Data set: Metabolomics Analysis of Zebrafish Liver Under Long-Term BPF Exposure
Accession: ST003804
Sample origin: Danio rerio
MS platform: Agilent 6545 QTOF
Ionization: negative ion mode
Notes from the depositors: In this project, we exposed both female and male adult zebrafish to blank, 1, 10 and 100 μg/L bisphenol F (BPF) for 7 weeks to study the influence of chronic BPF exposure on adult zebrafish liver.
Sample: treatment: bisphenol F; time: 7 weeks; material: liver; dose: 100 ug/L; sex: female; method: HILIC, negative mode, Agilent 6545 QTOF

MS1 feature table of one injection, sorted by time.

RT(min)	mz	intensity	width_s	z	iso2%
22.16	129.0	2.9e2	11	-	-
22.16	957.0	2.6e2	8	-	-
22.17	95.0	2.8e2	18	-	-
22.17	91.0	2.6e2	6	-	-
22.19	85.0	2.9e2	11	-	-
22.21	495.0	3.0e2	10	-	-
22.22	325.0	3.1e2	28	-	-
22.26	196.0	3.5e2	29	-	-
22.27	246.0	2.7e2	13	-	-
22.47	491.0	4.0e2	45	-	-
22.47	495.0	2.9e2	12	-	-
22.49	246.0	3.1e2	7	-	-
22.51	325.0	2.9e2	8	-	-
22.67	957.0	2.8e2	10	-	-
22.72	85.0	4.1e2	48	-	-
22.77	95.0	3.5e2	58	-	-
22.82	246.0	3.3e2	21	-	-
22.97	495.0	2.8e2	9	-	-
23.21	325.0	3.1e2	6	-	-
23.26	957.0	2.5e2	11	-	-
23.29	246.0	2.9e2	18	-	-
23.51	246.0	3.3e2	18	-	-
23.52	196.0	3.2e2	21	-	-
23.52	957.0	2.9e2	10	-	-
23.52	495.0	2.8e2	12	-	-
23.81	957.0	2.4e2	8	-	-
23.82	95.0	3.6e2	10	-	-
23.84	265.0	2.8e2	5	-	-
23.87	325.0	3.6e2	30	-	-
